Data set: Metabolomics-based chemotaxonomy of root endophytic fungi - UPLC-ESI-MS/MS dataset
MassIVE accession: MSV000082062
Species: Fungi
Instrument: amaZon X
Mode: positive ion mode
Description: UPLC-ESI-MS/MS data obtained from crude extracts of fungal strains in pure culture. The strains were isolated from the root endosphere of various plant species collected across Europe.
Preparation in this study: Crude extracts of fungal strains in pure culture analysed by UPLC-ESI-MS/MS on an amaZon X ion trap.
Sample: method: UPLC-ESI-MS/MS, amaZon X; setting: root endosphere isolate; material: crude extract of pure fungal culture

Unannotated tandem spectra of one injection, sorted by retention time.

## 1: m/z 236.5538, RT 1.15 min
mass/charge,I
105.1065,5
107.9591,5
109.0780,5
118.0314,42
121.1253,17
123.1419,14
131.0190,4
133.1570,9
147.0908,20
149.0541,9
149.9556,5
153.1189,4
158.8657,4
159.1753,4
161.0480,13
162.0206,4
163.0764,14
165.0154,14
166.8035,4
175.1728,15
176.0448,13
177.1139,7
181.9905,3
189.1215,43
190.2133,7
190.9498,4
191.1183,5
193.0653,7
199.1516,28
200.1282,4
207.0793,15
217.1127,100
218.1660,18
220.0590,14
224.2441,3
234.7958,6

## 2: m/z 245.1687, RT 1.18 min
mass/charge,I
105.0219,11
109.0878,33
119.0190,12
120.0724,70
131.1479,25
133.1518,17
143.1115,24
145.0466,24
155.0279,19
157.0702,39
159.0805,42
161.1861,49
171.0055,17
173.1132,39
173.2257,11
175.0824,20
177.0421,19
185.1104,36
186.1131,16
187.1427,20
189.0555,49
194.0841,10
197.1247,17
199.0945,93
199.9906,17
201.0719,32
203.2221,25
209.1075,59
215.0293,17
216.1156,16
217.0983,83
225.1550,52
226.1767,28
227.0228,100
227.2267,49
228.8976,16

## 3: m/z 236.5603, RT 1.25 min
mass/charge,I
118.0395,46
119.1342,8
121.0992,6
122.0886,3
122.9510,5
133.0821,7
135.1155,2
145.0967,7
147.1296,17
149.0196,4
157.0436,9
159.1645,11
160.1150,2
161.1010,18
163.1281,12
165.1319,4
173.1918,4
175.0419,18
175.1758,9
177.1889,6
177.9687,5
181.9282,6
189.1656,29
190.0311,5
191.1238,18
193.0835,7
195.0274,9
199.1638,16
207.1427,22
208.0290,4
208.9769,4
213.7847,4
217.1238,100
218.1310,19
219.1617,3
219.9819,12

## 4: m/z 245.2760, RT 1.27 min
mass/charge,I
103.0531,6
119.1297,15
119.9204,12
120.1383,34
123.0949,7
131.0782,21
133.0528,8
135.0168,7
137.1331,11
143.0199,11
147.1876,9
157.0577,25
161.0900,8
165.0839,9
171.1737,11
173.1030,26
174.0219,10
175.1122,21
183.1063,17
185.1398,41
187.1031,29
189.1802,10
191.1004,7
198.1475,8
199.1281,77
201.9064,20
203.0920,7
208.1780,7
209.2021,14
212.1472,19
215.1022,25
216.0846,6
217.1566,94
224.9960,14
227.0964,100
228.1956,10

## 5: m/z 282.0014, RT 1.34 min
mass/charge,I
123.0816,13
134.1305,4
135.1085,7
136.9664,5
149.1238,14
153.0665,8
163.1747,14
167.1942,6
174.9904,6
177.1821,6
180.0457,34
181.0611,12
181.9972,7
185.1333,5
205.0939,100
206.1159,28
207.1959,5
209.2410,5
220.0492,13
231.0587,34
234.0581,5
235.0827,8
235.9825,11
240.2106,6
245.1909,23
246.1470,6
247.1675,55
248.1345,6
262.0262,21
263.0349,69
263.2014,16
264.1410,13
265.1863,51
265.3243,6
265.8974,6
272.1235,5

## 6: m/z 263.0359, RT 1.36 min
mass/charge,I
105.1207,7
107.1437,8
115.1269,8
123.1296,9
131.1353,8
136.0393,8
143.1278,12
145.1370,15
149.0821,10
156.9832,9
157.9436,9
159.0936,17
161.0644,15
163.1339,7
173.1226,8
177.0991,21
179.0882,13
185.0804,22
187.0431,14
189.1045,23
197.1682,7
199.1549,24
201.0794,8
203.1104,9
205.0534,12
207.0650,21
209.0811,9
217.1283,36
220.0536,19
227.0966,53
233.0784,25
233.9658,8
234.8948,7
241.8450,12
243.0451,13
245.0955,100

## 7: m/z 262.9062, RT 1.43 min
mass/charge,I
105.1157,11
119.1163,6
121.0885,13
123.0697,10
131.1310,15
135.0841,6
137.0660,7
143.0875,11
150.9415,6
159.1318,8
161.1201,24
163.1363,16
173.0768,24
174.9684,11
177.0354,14
179.0482,6
179.9905,12
181.0444,7
185.1097,10
189.1198,15
195.0809,15
199.0978,31
205.1016,8
207.1203,41
209.0634,10
217.1117,23
219.1546,6
219.9886,19
221.8961,6
224.9553,6
227.0511,54
233.1422,12
234.1774,7
235.0362,12
243.0760,16
245.1519,100

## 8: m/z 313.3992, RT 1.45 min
mass/charge,I
109.1447,55
148.9982,21
159.2063,19
164.9905,29
174.1783,17
175.0843,12
195.0531,27
201.2416,17
209.1709,24
211.1467,11
223.8031,23
235.0222,18
241.2403,12
251.0873,14
257.1611,69
258.2716,13
268.1785,38
269.1157,24
278.2723,22
286.7817,37
293.9523,23
294.2144,21
294.7509,14
295.0157,44
295.2840,14
296.0458,27
296.8961,14
297.1445,100
297.6779,12
298.1787,35
299.1157,12
300.0861,20
308.7609,16
310.0219,14
311.0096,12

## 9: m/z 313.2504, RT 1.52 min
mass/charge,I
103.8969,30
109.0595,36
145.0535,25
151.1021,29
171.1205,28
173.2093,42
180.1466,25
183.1159,22
189.1681,25
191.0219,26
195.0527,29
205.2267,57
219.0148,23
219.2548,42
221.1964,41
222.0840,26
226.1177,22
237.1466,23
239.2856,52
249.0163,29
252.9024,37
253.2153,22
257.2864,55
270.0554,25
279.1232,32
285.2039,26
286.0752,37
293.2188,28
294.2267,53
294.8718,36
295.0277,23
295.3078,31
295.7739,25
297.1008,100
299.9905,56
305.9971,26

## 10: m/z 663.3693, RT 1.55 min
mass/charge,I
449.1467,3
474.8972,3
495.2465,45
496.2025,17
502.0843,4
519.0499,4
524.3696,3
526.1140,3
541.7699,5
551.2471,98
552.3126,23
555.5762,3
566.9282,3
588.0269,3
601.9171,4
606.9174,6
607.3119,100
608.3188,24
608.5317,4
609.3986,3
615.8209,4
616.8729,10
617.2761,3
617.9645,6
618.7395,5
619.0842,3
626.0670,4
627.2508,4
628.7222,3
633.9006,4
643.6176,3
644.5057,3
644.8350,3
645.4660,4
647.3727,8
660.5575,3

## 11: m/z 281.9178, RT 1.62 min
mass/charge,I
109.0364,6
135.0604,5
142.0531,4
149.0969,9
153.1200,4
163.1174,11
165.0603,6
176.1302,4
180.0794,20
180.9447,3
182.1490,3
191.0598,3
205.0738,100
206.0969,15
206.9985,4
209.9945,3
212.1763,3
220.0660,17
226.0062,4
231.0541,10
232.1175,5
234.8138,7
235.0919,3
235.9173,4
237.1116,7
240.1452,3
245.1816,9
247.2368,36
247.7481,3
248.1136,3
256.9380,4
259.9199,3
262.0609,6
263.1144,57
263.9831,10
265.2563,24

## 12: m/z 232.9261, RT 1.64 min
mass/charge,I
100.9594,10
109.0525,7
114.0030,12
119.0697,20
124.1526,15
133.0842,17
135.0214,7
137.0194,12
140.8636,3
144.1306,14
145.1349,6
149.0558,15
158.0260,18
158.9336,5
159.0830,6
163.0510,9
171.2028,3
173.0701,81
175.0951,78
180.9908,12
185.0986,48
187.0766,17
189.0317,11
191.1268,18
191.9904,8
199.1159,4
203.0246,13
204.0215,6
205.2012,17
207.9385,18
209.9090,11
213.1505,53
213.7758,19
214.1752,29
215.1343,100

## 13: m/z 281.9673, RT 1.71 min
mass/charge,I
133.1269,4
135.0778,3
139.1646,3
143.1782,3
144.9883,4
149.1155,12
151.1793,11
153.0489,3
163.1382,6
180.0766,26
181.0787,5
184.2061,4
185.1923,3
195.0713,7
205.0793,100
206.0669,18
207.1780,3
207.7714,5
209.0210,3
220.0125,19
221.0453,7
225.0587,4
231.0520,19
234.2699,3
235.9379,12
236.9595,6
240.2069,4
245.1504,12
247.2208,40
251.1780,3
255.0630,6
261.9584,9
262.1721,3
263.0727,48
264.0876,17
265.2142,27

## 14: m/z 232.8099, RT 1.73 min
mass/charge,I
109.0529,15
115.0847,9
120.0830,11
123.0841,23
135.0941,36
136.9895,20
140.8637,6
144.0362,7
145.0347,32
147.1467,12
148.0521,8
149.0842,27
154.8343,11
157.0221,20
158.9905,22
163.0219,15
171.0840,57
172.9828,54
175.0542,93
175.9272,7
180.9971,26
182.0532,10
185.2405,17
186.1427,37
187.1772,14
190.9107,18
197.0636,7
197.2140,7
203.1256,47
205.0794,33
210.8624,28
212.8985,100
214.0365,45
215.0926,57
215.2500,7

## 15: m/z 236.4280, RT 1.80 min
mass/charge,I
118.1142,13
121.0771,5
133.0863,6
135.1156,4
138.1157,5
147.0836,9
148.0220,3
149.1446,8
157.0997,5
158.1479,5
159.1007,5
161.1672,39
162.0735,6
163.1486,13
165.0231,14
167.0733,8
174.0261,5
175.1139,24
175.9357,4
177.1494,3
179.1499,4
189.1486,21
191.0188,9
193.0429,4
193.2451,4
199.1352,27
200.1858,3
203.0784,5
207.1050,27
207.9593,5
215.9932,4
217.1350,100
217.9283,7
218.1395,21
219.9601,6
234.9221,6

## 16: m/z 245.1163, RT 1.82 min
mass/charge,I
105.0788,8
120.0508,27
121.0977,18
131.0550,8
135.0837,33
143.0541,16
147.0712,12
149.0530,11
155.0842,9
157.0294,13
159.1354,15
160.0217,8
163.1378,15
164.0531,16
171.0781,21
172.1155,6
181.0218,7
185.0588,13
185.9616,11
187.0800,6
189.1292,48
199.1023,97
199.9623,9
201.9590,6
203.0350,12
206.7718,14
209.0647,24
212.0530,7
215.0888,15
216.1372,11
217.1579,64
224.2052,13
225.0128,34
227.1378,100
228.9904,7
230.1154,10

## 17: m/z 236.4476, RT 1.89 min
mass/charge,I
107.1218,8
111.1518,8
118.1124,16
123.0956,9
133.1783,3
135.1169,10
137.1797,4
145.1544,8
147.0818,14
148.1646,3
149.0605,2
151.1251,4
157.1669,6
159.0918,9
161.0619,13
163.0813,13
172.0753,4
173.0737,9
174.2074,3
175.1815,18
176.0777,18
177.1340,2
178.8963,3
181.0844,3
189.1986,15
189.9285,3
191.0166,11
191.9364,3
193.0726,9
199.1243,21
203.0843,5
206.9576,18
216.1226,18
217.1450,100
218.1399,5
220.0014,23

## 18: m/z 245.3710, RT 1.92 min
mass/charge,I
105.1445,13
120.1129,68
135.1717,10
143.0943,22
144.9923,9
149.1107,19
153.9279,20
159.1158,28
161.0554,18
164.9864,20
167.1316,9
170.1305,9
171.1625,38
172.9419,15
174.9178,31
179.1466,10
183.1966,9
185.0963,47
187.1308,14
189.0429,53
194.1152,9
196.2092,11
199.0958,33
201.1862,18
202.9521,22
204.0216,14
206.9941,12
209.1049,32
212.0006,11
212.2600,9
216.0467,24
217.1164,100
222.1470,9
225.8166,8
227.0388,47
227.2433,19

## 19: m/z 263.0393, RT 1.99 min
mass/charge,I
117.0952,12
119.1015,14
121.0050,13
128.9388,10
137.0582,17
143.1369,14
145.0781,9
149.0996,13
157.0211,11
159.0693,18
161.1002,26
162.9911,9
163.1813,17
165.0798,9
170.9712,13
171.2056,11
173.0933,9
174.9784,9
177.0436,22
185.1199,20
189.0090,13
189.1911,12
190.9900,9
199.1089,54
201.1752,9
203.1292,32
203.9154,14
205.0101,22
207.0118,40
217.1366,50
217.9445,13
220.0232,17
227.0774,53
234.9824,43
243.9455,9
245.0992,100

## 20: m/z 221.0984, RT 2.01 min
mass/charge,I
109.1466,18
111.0704,43
135.1155,8
137.1157,16
148.0840,7
149.1235,25
155.8966,8
159.1065,32
161.1458,7
162.9595,18
165.0417,58
172.0214,20
173.9593,27
175.1146,7
191.0842,9
191.9895,22
201.0089,100
202.0640,33
202.8640,6
203.1917,30
204.0215,31
205.0865,9
213.1152,12
217.9854,13
218.9282,14

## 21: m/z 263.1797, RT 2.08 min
mass/charge,I
105.0563,12
119.0250,14
131.0923,17
133.1430,10
136.1181,11
143.0495,12
151.0779,14
157.0738,16
159.0297,20
161.1604,20
163.0232,10
171.1231,17
173.1754,18
175.1018,13
175.9096,14
177.1264,30
180.0669,16
181.0956,14
185.1478,19
189.1019,32
189.9398,10
194.0611,14
195.0609,10
199.1346,61
201.0798,16
203.1888,14
205.0266,11
207.0876,33
217.1638,14
219.9525,24
227.1695,56
235.0339,22
243.1946,21
244.0038,19
245.0927,100
246.0535,11

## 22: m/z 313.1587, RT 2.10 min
mass/charge,I
129.0832,21
137.1769,17
146.9285,20
148.8728,20
149.0265,16
155.0527,17
161.1124,28
165.2102,18
171.1437,24
172.1480,20
173.1669,94
181.0869,23
185.0535,19
185.8027,22
195.1450,22
201.1096,25
202.2094,16
205.0139,73
219.2490,18
223.9904,16
228.0842,27
229.8967,26
237.1242,31
239.9309,20
248.9984,17
252.9322,25
253.9063,19
257.1304,29
267.0982,31
285.1609,22
293.0947,44
293.9733,100
295.2299,54
295.9553,39
297.1398,37
297.7404,24

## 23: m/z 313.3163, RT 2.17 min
mass/charge,I
101.0842,40
109.1245,38
111.0369,19
121.1538,17
128.1153,17
137.0793,37
139.0022,38
142.0526,18
161.0442,17
173.1248,100
177.9905,23
186.1778,29
190.1156,21
192.2094,16
207.0222,16
209.1471,17
219.0219,34
237.1864,47
238.2018,78
239.2010,30
252.8975,49
254.0602,22
257.2191,44
266.8969,16
268.1523,69
276.2093,51
277.3344,15
283.8031,40
294.1940,24
294.9094,23
295.0563,16
295.2535,20
295.9739,93
297.0997,60
301.0532,36
307.0807,24

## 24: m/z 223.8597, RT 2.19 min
mass/charge,I
117.1156,17
119.1155,15
122.0514,8
133.1780,25
138.9598,6
139.1503,10
158.9282,17
161.0221,14
162.9648,11
163.1956,3
165.0134,25
168.0216,28
173.0219,25
178.1042,56
180.0530,16
187.1210,12
194.0219,21
198.9589,8
200.9953,57
201.9283,25
202.8556,4
204.1552,28
204.9398,100
206.0709,66
207.1462,15

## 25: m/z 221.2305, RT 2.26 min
mass/charge,I
102.0834,21
110.9677,38
112.0525,19
119.1470,31
139.0832,20
147.1139,7
161.0739,84
161.8656,54
163.1779,53
175.0146,45
179.1142,10
183.0841,17
184.0527,22
188.8652,17
191.9884,10
193.1471,25
197.7721,23
198.9591,66
201.0035,68
201.9553,100
202.1007,15
203.0157,39
205.0201,12
206.2055,3

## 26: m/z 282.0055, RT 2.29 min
mass/charge,I
111.0237,3
121.0732,4
135.1019,3
137.1648,5
142.1373,3
149.1429,6
151.1445,6
156.1687,3
177.1177,9
179.0448,4
180.0573,40
182.0214,4
191.1738,6
199.1369,3
205.0856,100
206.0553,16
207.0680,3
212.1322,4
220.0689,23
231.0475,14
234.0461,4
235.1323,7
235.9465,8
238.1147,3
241.8386,3
245.1371,7
247.1786,44
253.1011,3
253.9720,6
262.0323,13
263.0262,40
263.2022,9
263.8574,7
264.0869,10
265.2333,38
266.2414,5

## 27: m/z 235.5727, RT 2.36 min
mass/charge,I
118.1204,6
121.1180,13
125.0218,5
131.0217,14
133.1712,24
137.0880,10
146.9997,28
147.1342,6
149.0328,19
153.9281,7
157.0847,8
159.0210,5
161.1311,50
162.0845,10
163.0408,15
164.9282,8
171.0123,7
173.0080,6
175.1117,22
176.1791,12
179.1513,19
189.1522,64
189.9499,22
191.1423,9
192.9547,15
193.1479,7
194.8654,5
199.1138,37
204.8964,6
207.0560,21
207.2009,5
213.9905,7
216.1161,25
217.0805,100
217.1930,19
220.0723,13

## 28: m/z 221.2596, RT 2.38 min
mass/charge,I
106.0219,13
107.1431,4
119.0426,2
120.1157,25
133.1470,23
135.1765,12
137.1155,33
139.0511,11
142.0844,20
144.0213,29
151.0530,60
163.0986,69
165.1193,53
173.1453,7
178.8970,25
185.1150,22
190.8959,9
191.1483,43
191.9924,50
193.0216,18
200.7759,70
201.0274,100
201.9976,27
203.0206,9

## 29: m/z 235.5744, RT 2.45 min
mass/charge,I
113.1340,4
117.0527,5
123.1402,6
133.0705,4
135.1258,4
137.0207,9
143.0843,3
145.0843,11
147.1653,12
157.1350,4
159.0992,5
161.0426,9
162.0170,3
162.8656,5
163.1403,11
165.1454,5
171.0840,3
173.2069,4
174.1444,5
175.0485,46
176.0257,11
179.1217,5
189.1095,36
190.2387,7
191.1245,11
192.0213,4
193.0741,15
198.0532,6
199.0802,18
203.1780,4
207.0946,27
207.7870,5
216.1885,20
217.1101,100
220.0458,4
233.8975,3

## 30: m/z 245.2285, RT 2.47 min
mass/charge,I
105.0216,8
120.1072,24
121.0508,12
125.0477,8
131.1394,11
135.0480,6
143.1486,19
144.0217,6
147.1341,23
157.1034,17
159.0756,35
161.1859,17
164.9906,6
166.9454,7
169.0030,21
171.1613,29
172.1392,7
173.0636,7
175.1295,7
183.0536,8
185.0232,17
186.8961,9
187.0919,8
189.1712,48
199.1557,91
200.0218,7
201.1457,21
202.9099,18
203.1246,7
208.9791,15
212.1781,7
215.0988,23
217.1039,65
225.2049,13
226.1709,8
227.1034,100

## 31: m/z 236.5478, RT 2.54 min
mass/charge,I
105.0899,7
118.0684,31
121.0695,3
123.1015,5
133.1147,9
135.1149,5
137.1618,5
145.1307,4
146.9823,11
149.0718,4
149.9720,4
159.0367,5
161.1627,24
162.0637,6
163.1552,4
165.0658,6
173.0908,16
174.2089,3
175.0983,26
175.9821,7
176.0963,2
177.1467,7
178.8967,4
181.9279,3
189.1524,39
190.1551,5
190.9944,5
193.0526,7
194.9086,4
199.1258,10
202.2091,3
207.0670,17
217.1013,100
218.1746,18
220.0791,21
234.9865,6

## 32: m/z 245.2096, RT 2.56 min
mass/charge,I
119.0613,24
120.0319,18
121.0213,7
129.0986,6
131.0072,22
133.1053,14
134.9657,6
143.0898,16
145.0466,19
146.8657,7
149.0217,10
158.1157,7
159.0278,16
161.1236,35
168.0844,7
168.9598,11
170.9794,23
173.1075,28
174.8969,7
175.1173,9
185.1088,57
187.0597,23
189.0475,31
197.1506,24
199.1276,67
200.0276,7
201.1974,32
202.1041,6
203.1047,15
209.1037,24
215.1701,11
217.1011,81
225.0797,15
227.1062,100
227.9336,5
234.0528,12

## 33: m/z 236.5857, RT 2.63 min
mass/charge,I
107.0992,9
108.0396,5
118.0608,56
118.9696,6
130.1153,5
133.1043,7
137.0893,10
144.9980,6
146.9596,24
149.1102,4
159.0927,11
160.1152,5
161.0509,21
161.1658,6
162.0374,5
165.0259,6
171.0994,7
175.1388,26
176.0152,5
176.9889,9
179.0762,4
180.1783,4
189.1791,55
191.1191,14
192.9431,6
194.0361,6
195.0362,11
199.0823,30
207.1125,41
217.0942,100
218.1290,11
219.0902,8
219.2468,5
220.0863,11
220.9223,10
234.9333,5

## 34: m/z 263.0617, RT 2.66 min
mass/charge,I
105.0486,24
119.1508,10
131.0851,17
133.1201,12
142.9774,10
145.0474,8
147.1336,13
151.0694,15
157.9979,15
158.9795,8
159.1975,8
161.0391,11
163.1591,13
171.1265,16
173.0129,8
176.0215,9
177.0994,20
185.1786,9
187.0503,8
189.1602,14
189.8499,7
199.1414,34
203.1037,12
203.8667,11
204.0359,9
206.9968,41
217.0636,17
217.9340,17
220.0916,12
223.8394,7
227.1283,42
234.1194,8
234.9654,20
235.1955,12
243.1417,20
245.1175,100

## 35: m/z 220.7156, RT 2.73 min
mass/charge,I
122.0531,7
141.0842,6
149.1158,3
161.0818,46
173.0835,3
175.9510,4
178.0925,9
178.9593,3
189.9282,6
190.8962,4
193.0531,4
198.8344,3
201.0040,44
202.1081,100
203.1359,13
219.1115,13

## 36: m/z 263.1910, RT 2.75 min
mass/charge,I
109.0442,6
119.1408,10
143.0706,6
149.0957,7
153.0586,7
155.1167,9
157.9888,6
159.1071,16
161.0296,24
163.0520,11
163.1830,8
173.0210,8
177.0650,6
185.0538,8
189.1219,22
194.9908,8
199.1478,17
201.1179,16
203.0566,26
203.7948,7
207.0742,26
209.1054,8
215.1078,8
217.1705,37
217.9450,7
218.9856,6
220.0173,20
227.1046,56
228.0097,9
233.9683,21
235.0242,19
236.0865,6
239.2719,6
244.0522,8
245.0990,100
246.1069,12

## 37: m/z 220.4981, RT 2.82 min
mass/charge,I
107.0160,2
111.0484,4
131.9570,2
137.0519,3
142.0168,3
142.9539,2
144.1469,4
146.1156,7
146.9903,6
159.0836,6
161.1433,35
173.1468,10
175.0215,4
177.9613,6
185.8656,4
192.1155,11
197.8967,5
200.9908,100
201.8705,16
202.1606,97
204.0202,3

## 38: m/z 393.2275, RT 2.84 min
mass/charge,I
149.0205,41
173.0671,11
183.1359,14
209.0515,8
251.2050,31
251.9954,10
265.2300,12
267.2309,20
268.1473,100
269.1853,32
275.8033,7
278.8040,10
279.1268,10
280.0843,8
282.9905,9
310.1469,9
321.3564,11
322.2031,9
322.6797,9
334.1028,24
335.1532,29
335.3204,7
336.0529,8
345.9574,12
346.2284,11
346.9949,7
361.2450,11
365.8519,8
366.2650,9
368.8929,7
370.9423,22
371.3981,20
374.2016,23
375.2862,10
376.3861,26
377.2924,27

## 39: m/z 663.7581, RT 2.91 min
mass/charge,I
462.7964,5
495.1945,18
496.2130,19
549.0271,5
551.2811,70
551.5788,9
552.2398,36
552.5797,6
553.4264,17
567.3693,7
569.9745,5
571.5217,5
582.2346,8
598.9366,5
600.8544,6
602.0626,7
603.1515,5
607.3366,100
607.5162,11
608.2993,34
609.2498,6
610.8344,5
618.0238,6
618.7607,5
625.8511,5
626.8571,5
628.1412,6
629.1618,5
638.3718,5
640.2512,6
643.9541,6
644.3064,6
645.0154,12
646.1066,7
647.3692,5
651.4616,5

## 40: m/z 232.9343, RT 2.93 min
mass/charge,I
107.1277,9
114.0843,7
115.0841,10
133.0839,5
135.1685,25
142.9673,6
144.0209,13
145.0860,4
149.1804,5
157.0215,4
158.0844,4
159.1096,6
161.0608,21
163.1105,20
164.0530,16
165.1464,6
173.0185,35
175.0941,81
182.9902,5
186.0413,23
187.1658,37
188.0243,5
190.9196,21
191.0948,4
195.9906,24
197.0845,12
200.8656,5
203.1027,18
205.0739,15
207.9280,12
213.0081,33
213.9558,15
214.1555,10
215.1067,100
215.9904,6
229.1836,5
